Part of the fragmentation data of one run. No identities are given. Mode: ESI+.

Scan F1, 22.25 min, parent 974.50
```text
489.355;288
507.290;431
523.264;319
525.264;449
527.309;320
531.346;382
541.382;343
545.256;344
551.316;324
951.552;309
952.549;778
955.622;375
957.607;390
958.647;322
960.647;348
961.470;459
961.581;351
962.467;446
963.485;1000
963.631;459
964.466;460
964.705;309
965.469;500
965.521;297
965.602;297
966.485;297
967.610;324
969.662;405
```

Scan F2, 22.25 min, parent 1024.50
```text
491.369;285
503.406;398
505.325;333
513.355;314
521.417;724
522.407;293
539.425;542
540.444;311
541.391;542
556.454;421
557.352;457
559.376;539
561.414;764
575.374;357
577.386;1000
578.382;680
579.408;359
581.357;286
591.321;288
595.307;423
599.365;340
629.449;336
1000.682;311
1001.697;422
1002.588;312
1012.579;299
1015.631;581
1021.672;475
```

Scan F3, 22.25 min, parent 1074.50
```text
521.419;642
522.426;276
537.418;290
539.435;854
541.392;375
556.458;676
557.366;451
557.458;260
559.388;332
561.416;1000
562.418;262
563.424;501
577.384;726
578.395;385
579.400;325
597.344;332
599.375;380
613.291;247
615.352;424
616.445;349
1059.691;344
1062.689;326
1063.731;393
1064.722;458
1065.702;247
1067.712;393
1068.673;609
1071.750;411
```

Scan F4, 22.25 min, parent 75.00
```text
51.024;36
53.001;101
53.040;116
55.055;35
56.048;54
58.033;44
58.066;41
59.049;1000
60.045;462
61.035;134
65.038;43
67.052;75
68.049;31
69.045;247
70.065;142
72.043;45
72.082;37
```

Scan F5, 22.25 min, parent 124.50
```text
55.055;184
58.066;214
59.049;1000
59.071;168
60.045;185
65.039;609
67.053;142
72.081;235
73.064;478
77.039;353
79.054;293
80.051;151
81.070;238
91.054;354
92.049;143
93.061;300
100.075;188
105.069;143
106.065;227
107.075;209
108.077;280
109.011;289
114.093;149
118.086;484
119.083;146
121.026;148
121.085;206
122.097;452
```

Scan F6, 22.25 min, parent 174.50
```text
55.054;90
57.070;105
69.070;73
73.065;64
77.038;64
79.054;83
81.070;72
91.054;84
93.064;123
102.092;155
130.066;71
131.081;82
133.101;78
135.109;175
149.024;318
150.029;70
151.109;73
152.065;70
152.144;73
156.083;81
158.098;134
158.155;1000
159.092;64
159.158;119
163.150;76
164.144;76
170.097;176
171.151;69
```

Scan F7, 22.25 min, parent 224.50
```text
55.053;166
67.053;298
77.037;168
79.054;238
81.068;337
91.053;256
93.069;528
95.084;341
107.085;335
109.099;169
119.083;247
121.100;231
131.083;182
133.101;210
135.080;247
135.115;330
145.100;267
149.021;721
149.096;188
163.148;511
167.104;156
177.125;183
187.148;193
205.157;1000
206.158;218
207.173;282
219.174;266
220.180;337
```

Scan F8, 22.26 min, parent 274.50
```text
57.069;61
67.053;66
69.069;32
81.070;70
83.085;32
93.068;35
95.084;70
109.099;32
121.026;41
121.100;42
123.115;39
133.100;45
135.116;58
149.022;1000
150.025;105
158.152;53
205.086;65
245.226;41
251.199;39
256.301;51
263.236;46
270.278;353
271.281;68
```

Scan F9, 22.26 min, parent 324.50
```text
57.069;82
69.068;108
81.070;163
83.084;93
95.084;175
109.098;114
121.101;132
133.100;109
135.116;133
139.111;155
185.116;327
241.178;161
263.235;193
270.279;83
279.233;97
281.246;1000
282.248;254
295.234;92
297.242;89
299.253;152
304.299;99
312.362;503
313.272;503
313.369;93
314.276;117
315.248;243
316.262;80
319.271;109
```

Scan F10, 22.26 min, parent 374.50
```text
109.101;237
121.101;329
133.097;228
135.117;447
149.023;884
247.245;319
263.238;329
265.254;731
281.250;667
338.339;252
339.290;618
340.355;337
343.265;641
347.292;263
351.239;274
355.077;288
355.273;228
357.298;1000
358.296;323
361.283;342
363.324;998
364.324;367
365.290;387
368.314;302
368.391;233
369.332;792
370.332;347
372.344;458
```

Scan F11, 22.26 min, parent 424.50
```text
171.136;555
195.122;213
279.233;189
281.248;326
283.261;199
363.321;297
369.330;244
387.327;696
389.341;369
391.343;380
393.327;240
399.322;246
401.341;376
403.355;726
404.359;313
405.363;1000
406.357;358
407.330;285
409.329;341
411.328;631
412.330;201
413.340;542
414.337;223
415.354;480
417.335;438
419.336;439
420.324;245
421.350;339
```

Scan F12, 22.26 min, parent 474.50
```text
223.169;597
263.236;290
279.232;234
281.247;258
283.175;232
403.358;426
405.369;265
411.328;206
413.340;249
415.356;1000
416.360;337
417.361;230
419.362;207
421.367;321
429.338;235
431.353;468
433.367;980
434.371;408
439.358;239
447.347;534
449.362;333
451.376;215
457.364;355
463.370;261
465.363;297
467.376;234
469.387;619
470.394;238
```

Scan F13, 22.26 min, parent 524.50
```text
199.168;127
263.237;138
279.230;172
281.245;167
391.355;235
457.393;128
465.371;186
467.386;270
475.379;148
483.382;139
485.396;361
486.399;139
493.390;144
499.382;163
501.391;798
502.397;279
503.406;1000
504.410;475
505.327;301
505.419;190
507.342;368
508.348;138
515.371;203
517.380;321
519.401;398
520.405;170
521.417;966
522.420;558
```

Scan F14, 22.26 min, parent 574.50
```text
279.230;176
391.357;97
503.407;200
517.395;100
519.403;142
521.419;487
522.421;184
537.417;113
539.432;171
545.421;95
547.432;112
550.624;421
551.370;170
551.628;196
553.384;401
554.393;166
555.350;126
555.430;118
557.359;397
557.450;116
558.363;176
559.378;692
560.382;300
561.406;1000
562.412;389
563.423;352
564.428;135
565.437;100
```

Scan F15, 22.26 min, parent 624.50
```text
279.232;325
573.450;413
575.464;637
589.447;361
591.462;527
593.476;478
601.386;518
601.521;421
603.408;590
603.534;541
604.415;361
605.424;1000
606.432;461
607.447;736
608.459;332
609.461;665
610.178;358
610.465;343
611.450;540
613.449;771
614.448;494
615.345;498
615.456;665
616.459;364
617.440;385
619.421;458
621.416;491
622.425;328
```

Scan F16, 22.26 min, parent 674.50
```text
184.074;125
381.152;78
439.201;72
495.266;217
496.267;80
551.329;245
552.329;158
607.393;349
608.391;168
650.447;287
651.459;641
652.460;271
653.460;224
655.446;155
656.483;65
657.495;77
659.428;323
660.426;129
661.403;403
662.408;166
663.453;1000
664.459;481
665.441;375
666.442;164
667.421;213
669.388;188
671.423;209
672.517;164
```

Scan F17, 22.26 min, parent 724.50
```text
184.073;1000
185.077;113
663.451;66
701.414;277
701.563;485
702.413;177
702.559;296
703.433;231
703.570;349
704.438;100
704.572;195
705.477;329
706.491;78
707.467;144
708.502;66
709.483;124
711.517;70
713.431;142
714.479;75
715.456;129
715.557;68
716.436;71
716.548;220
717.512;359
718.568;68
719.483;119
721.471;141
722.529;75
```

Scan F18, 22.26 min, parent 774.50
```text
184.072;645
495.430;180
743.558;187
751.570;358
752.521;224
753.500;353
754.514;159
755.529;361
756.540;613
757.551;477
758.220;189
758.571;195
759.486;239
760.528;211
760.577;288
761.552;466
762.549;319
763.531;341
764.552;212
765.488;187
765.540;187
766.681;237
767.544;1000
768.544;507
769.552;448
770.521;379
771.526;387
772.538;302
```

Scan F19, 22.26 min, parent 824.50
```text
184.073;321
549.482;452
575.495;973
576.495;331
801.533;294
801.594;484
802.530;484
803.537;640
804.593;553
805.557;780
806.545;676
806.616;259
807.567;461
810.554;311
811.532;778
812.540;566
813.557;490
813.618;271
814.596;489
815.531;647
815.595;429
816.560;431
817.559;737
818.501;1000
818.573;273
819.510;670
820.550;728
821.556;392
```

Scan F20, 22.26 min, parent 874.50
```text
298.992;278
575.501;648
576.502;271
599.506;371
600.508;188
601.516;587
602.521;267
603.535;645
604.541;218
605.547;165
627.532;201
851.556;578
852.544;339
853.560;501
854.553;283
855.559;604
856.561;311
857.531;830
858.565;326
859.535;518
860.554;210
861.542;231
863.558;284
866.588;176
867.503;250
869.556;275
872.548;223
874.490;1000
```

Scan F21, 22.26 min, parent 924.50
```text
298.993;131
491.374;91
625.515;185
626.527;116
627.536;347
628.543;196
629.556;98
900.501;155
901.512;1000
902.527;586
903.534;295
904.597;221
905.615;95
906.620;127
907.526;137
908.539;124
909.547;353
910.554;134
911.449;384
911.529;184
912.463;271
913.431;121
913.570;95
914.637;127
915.634;105
917.589;131
920.537;122
921.481;135
```

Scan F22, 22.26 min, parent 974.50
```text
469.385;411
489.372;476
505.328;384
507.291;399
507.341;371
523.257;766
543.287;427
561.409;375
951.559;486
952.572;938
952.672;410
953.736;388
954.613;371
955.629;705
958.593;685
961.452;1000
963.470;866
963.680;373
964.613;353
965.483;846
965.639;745
966.613;471
967.376;391
967.489;412
968.650;512
969.538;430
971.605;551
972.655;434
```

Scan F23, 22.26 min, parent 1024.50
```text
505.321;667
521.420;592
533.353;487
537.418;623
541.401;620
553.339;743
558.353;681
559.385;816
561.406;1000
569.314;617
573.326;501
575.377;502
577.377;761
583.388;578
1000.669;605
1002.647;939
1004.609;664
1005.474;604
1007.569;547
1011.694;484
1012.697;490
1013.629;488
1015.586;675
1015.679;763
1016.590;546
1019.690;854
1021.653;702
1022.741;460
```

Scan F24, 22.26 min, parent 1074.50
```text
519.406;537
521.430;506
533.364;479
539.444;629
553.352;486
556.447;538
558.356;393
559.391;951
561.415;854
562.424;378
577.389;1000
597.345;491
599.362;560
615.348;757
616.353;377
617.341;378
1052.754;491
1053.586;449
1054.583;670
1059.676;563
1060.716;473
1061.680;675
1065.554;359
1066.723;566
1067.677;608
1068.682;500
1072.692;705
1072.841;406
```

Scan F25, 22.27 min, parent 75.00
```text
51.022;70
52.030;55
53.001;139
53.038;94
55.053;37
58.064;48
58.877;46
59.048;1000
60.043;333
61.030;95
69.044;191
70.065;103
73.062;93
```

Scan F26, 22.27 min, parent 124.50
```text
51.026;143
55.055;171
58.066;163
59.050;1000
60.047;176
61.035;129
65.039;546
66.042;141
67.052;128
72.083;169
73.066;485
77.040;440
79.055;269
91.054;294
92.051;151
93.056;227
106.068;179
107.075;215
108.081;307
109.013;341
109.079;122
115.056;139
118.088;298
119.088;218
120.084;167
121.030;331
121.090;201
122.097;385
```

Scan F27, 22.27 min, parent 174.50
```text
55.054;76
57.069;86
59.049;73
65.036;56
73.064;86
79.053;58
81.068;74
91.053;99
93.066;85
95.083;50
102.090;157
105.068;49
107.083;88
117.057;51
133.100;65
135.109;134
139.110;46
149.022;148
152.142;76
156.083;48
158.096;109
158.152;1000
159.156;139
163.037;46
163.124;65
170.095;116
171.101;84
172.112;67
```

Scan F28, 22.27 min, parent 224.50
```text
55.053;160
67.053;302
79.053;240
81.069;266
91.054;215
93.068;473
95.084;193
107.085;276
119.083;185
121.099;307
129.067;143
131.083;139
133.099;155
135.079;245
135.114;309
145.098;190
147.117;153
149.021;692
149.094;181
161.131;138
163.148;532
187.147;142
189.162;142
205.157;1000
206.162;156
207.175;217
217.105;142
220.177;237
```

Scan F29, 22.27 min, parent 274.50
```text
57.069;64
67.053;63
71.084;30
81.069;74
95.084;67
121.028;43
121.100;41
123.115;32
133.102;37
135.117;49
137.131;39
149.023;1000
150.026;105
158.154;64
205.086;74
245.230;31
251.202;39
256.302;67
263.238;75
270.280;406
271.283;61
```

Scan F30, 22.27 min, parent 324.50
```text
69.069;83
71.084;95
81.070;99
95.085;106
97.100;78
111.115;83
121.101;141
133.101;87
139.112;115
185.118;259
193.163;78
241.179;181
245.226;122
263.233;132
281.247;1000
282.252;210
283.255;94
291.242;85
299.257;159
304.297;92
307.250;146
312.362;344
313.272;492
313.366;100
314.278;115
315.251;199
316.270;123
319.275;87
```

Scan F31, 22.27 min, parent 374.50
```text
81.070;185
95.084;335
109.102;187
121.102;260
123.116;194
129.055;193
133.097;315
149.023;1000
151.097;310
237.186;200
245.228;203
247.243;255
265.250;539
281.247;635
333.279;250
338.339;220
339.287;610
343.261;300
351.236;192
355.067;292
357.294;712
361.286;364
363.323;507
365.298;295
368.313;249
369.343;331
370.331;268
372.346;207
```

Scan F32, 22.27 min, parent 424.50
```text
133.098;202
171.137;605
195.121;245
279.231;199
281.246;335
283.259;229
363.324;292
369.324;294
375.323;214
385.310;238
387.326;715
388.327;219
389.335;399
391.333;367
393.326;293
401.338;455
403.353;803
405.364;1000
406.362;391
407.339;302
409.325;378
411.326;659
413.339;546
415.355;459
417.340;361
419.347;482
420.338;182
421.338;394
```

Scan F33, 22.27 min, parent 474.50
```text
133.094;170
223.168;433
239.148;182
263.236;240
281.244;208
283.172;174
397.346;180
403.355;310
405.368;197
413.340;173
415.356;1000
416.361;364
417.363;182
419.366;174
421.366;241
429.336;204
431.352;346
433.366;942
434.371;394
447.346;407
449.361;240
451.376;226
457.363;269
463.377;181
465.364;232
467.374;199
469.385;671
470.392;311
```

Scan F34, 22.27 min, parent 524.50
```text
263.235;166
279.231;163
281.246;202
391.354;220
457.388;153
465.369;179
467.386;245
475.376;198
483.383;167
485.395;362
493.387;177
499.385;193
501.391;733
502.396;292
503.406;931
504.409;424
505.326;224
505.416;238
507.342;398
508.346;174
509.357;150
515.377;194
517.383;278
518.387;141
519.402;387
520.409;164
521.416;1000
522.420;535
```

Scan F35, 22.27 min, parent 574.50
```text
279.232;228
503.408;284
517.387;109
519.403;173
521.418;632
522.423;312
523.431;149
537.416;136
539.430;244
541.439;108
545.420;111
547.431;125
550.627;519
551.369;157
551.630;255
553.387;334
554.392;149
555.424;149
557.362;380
557.455;111
558.364;171
559.379;675
560.383;234
561.408;1000
562.412;395
563.424;488
564.430;180
565.438;137
```

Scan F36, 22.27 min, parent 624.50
```text
279.232;573
557.456;344
573.454;572
575.466;796
587.436;384
589.448;408
591.464;666
593.476;582
601.391;553
601.516;398
603.409;937
603.533;442
604.411;469
605.423;1000
606.434;492
607.450;868
608.442;443
609.460;496
610.186;516
611.463;526
613.450;927
614.451;441
615.457;771
616.458;350
617.371;376
617.461;408
619.405;357
621.424;607
```

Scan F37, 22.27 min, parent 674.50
```text
184.072;144
495.264;234
496.260;89
551.321;248
552.331;121
607.386;336
608.390;150
650.443;298
651.457;657
652.463;309
653.463;222
654.447;137
655.450;164
656.499;109
657.427;149
659.424;352
660.419;121
661.413;333
662.414;144
663.450;1000
664.456;540
665.445;375
666.441;137
667.375;87
667.435;141
669.394;117
671.411;198
672.519;241
```

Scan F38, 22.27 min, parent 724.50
```text
184.072;1000
663.449;89
664.462;88
701.417;294
701.554;545
702.419;160
702.554;281
703.423;153
703.568;417
704.568;287
705.467;189
705.575;86
706.482;131
707.464;281
708.487;136
709.457;164
710.512;88
711.453;164
713.457;134
714.389;73
715.454;166
716.543;188
717.516;237
718.531;126
719.469;120
720.504;103
721.490;144
722.508;103
```

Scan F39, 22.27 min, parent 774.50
```text
184.073;736
708.474;176
751.566;422
752.568;215
753.515;318
754.544;286
755.470;146
755.556;242
756.544;567
757.543;485
758.220;218
758.547;338
759.216;153
759.540;310
760.567;347
761.569;529
763.548;329
765.541;293
766.688;220
767.543;1000
768.486;263
768.542;460
769.530;583
770.516;287
771.495;193
771.560;201
772.520;243
772.590;176
```

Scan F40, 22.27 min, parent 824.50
```text
184.073;270
549.488;235
575.505;535
759.429;249
800.617;220
801.519;317
802.529;255
802.603;349
803.554;700
804.562;419
805.535;383
806.558;544
807.559;430
808.572;278
809.531;308
810.539;319
811.504;261
812.535;268
813.558;824
814.542;694
815.538;651
816.586;294
817.575;856
818.517;1000
819.510;500
819.603;365
820.526;230
820.583;175
```

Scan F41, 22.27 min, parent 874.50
```text
298.995;290
575.507;944
576.513;453
577.514;211
599.504;512
600.512;313
601.524;804
602.515;358
603.535;979
604.541;307
627.536;208
835.540;228
851.541;756
852.563;392
853.565;390
854.574;248
855.568;647
856.570;450
857.530;868
859.528;367
860.564;253
861.554;405
862.578;353
863.578;308
865.543;278
871.584;296
872.573;395
874.492;1000
```

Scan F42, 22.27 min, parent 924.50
```text
298.995;204
625.520;377
627.533;731
628.537;242
629.540;201
651.548;112
887.556;103
901.513;1000
902.528;558
903.538;355
904.543;161
904.600;142
905.517;147
905.573;122
907.497;133
907.579;213
908.557;208
909.546;356
910.634;115
911.440;567
911.555;109
912.448;166
912.528;114
913.457;171
915.566;105
920.582;172
921.492;129
924.501;378
```

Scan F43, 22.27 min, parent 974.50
```text
505.327;286
507.340;666
523.240;583
529.329;352
531.357;257
545.302;262
952.564;469
952.757;250
953.522;300
953.611;283
955.607;283
956.669;363
957.627;409
957.676;282
959.648;536
961.465;696
961.662;252
962.463;473
963.470;1000
963.591;251
964.471;905
964.724;253
965.481;632
965.643;251
966.487;473
966.732;283
968.673;347
969.673;284
```

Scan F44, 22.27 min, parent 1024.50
```text
309.274;513
507.358;823
521.416;472
553.352;568
556.446;569
557.369;862
561.417;778
562.432;520
567.285;784
569.309;784
577.385;966
595.311;651
599.370;685
1001.675;926
1004.706;808
1007.599;1000
1008.566;690
1011.636;540
1012.576;691
1012.733;691
1013.685;465
1014.538;846
1014.688;615
1015.605;616
1017.616;616
1018.672;925
1018.736;540
1021.558;694
```

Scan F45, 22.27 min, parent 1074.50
```text
527.303;359
559.372;476
561.412;541
577.386;716
579.356;607
597.346;768
599.374;386
613.320;455
615.348;1000
617.359;391
1051.677;394
1053.560;338
1054.775;395
1058.608;622
1060.653;429
1061.561;339
1062.711;425
1063.542;514
1063.714;453
1064.691;736
1065.710;567
1066.627;801
1067.673;887
1068.650;544
1068.702;342
1069.642;514
1071.703;344
1072.369;430
```

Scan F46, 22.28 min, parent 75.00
```text
51.023;74
53.003;108
53.040;62
55.054;73
56.047;59
58.064;38
58.871;43
59.050;1000
60.046;445
61.032;151
65.038;33
69.045;193
70.065;72
73.062;40
```

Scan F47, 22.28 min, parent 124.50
```text
59.049;1000
60.044;250
61.029;188
64.017;162
65.038;728
67.050;229
72.080;297
73.064;660
77.038;570
79.054;369
80.048;236
81.069;246
91.053;266
92.049;163
93.055;509
106.061;209
107.076;204
108.080;331
109.009;293
110.016;160
114.091;204
118.086;628
119.085;233
120.083;228
121.028;392
121.088;192
122.057;156
122.094;539
```

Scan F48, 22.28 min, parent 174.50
```text
55.053;91
57.069;132
73.064;100
77.037;52
81.070;55
91.052;79
93.067;108
95.083;74
102.090;191
105.067;70
107.082;55
115.053;73
133.100;66
135.114;112
149.021;254
151.110;55
152.145;54
153.119;53
156.081;57
157.079;69
158.094;118
158.152;1000
159.155;170
161.132;70
163.143;117
165.071;67
170.096;93
172.101;78
```

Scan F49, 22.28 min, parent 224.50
```text
55.053;252
67.054;300
79.054;273
81.070;337
91.054;260
93.068;545
95.084;311
105.067;196
107.084;399
119.084;213
121.100;299
131.083;309
133.099;215
135.079;237
135.116;430
145.100;285
149.022;752
149.095;244
159.065;195
163.147;585
177.127;267
189.162;213
205.157;1000
206.159;235
207.176;333
217.102;205
219.173;223
220.180;293
```

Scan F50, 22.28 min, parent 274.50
```text
55.055;33
57.070;72
67.054;77
71.086;35
81.070;98
95.086;79
109.102;46
121.030;38
121.101;48
123.117;43
133.101;45
135.116;46
137.134;31
149.023;1000
150.026;134
158.154;80
205.086;66
245.225;47
251.197;37
256.300;54
263.236;88
270.280;392
271.284;75
```

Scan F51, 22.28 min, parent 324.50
```text
55.054;87
57.070;75
69.070;80
71.085;94
81.071;114
83.086;77
95.085;91
97.102;96
121.101;147
139.113;104
147.081;88
161.134;88
185.119;192
241.179;147
245.227;83
263.240;169
279.239;99
281.249;1000
282.251;302
283.258;74
299.263;106
301.147;75
304.302;97
311.242;104
312.365;414
313.274;559
314.278;120
315.261;137
```

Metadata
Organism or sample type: Homo sapiens
Mass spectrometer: TripleTOF 5600+
Run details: clinical group: NASH with hepatocellular carcinoma; method: SWATH positive mode; material: serum
Title: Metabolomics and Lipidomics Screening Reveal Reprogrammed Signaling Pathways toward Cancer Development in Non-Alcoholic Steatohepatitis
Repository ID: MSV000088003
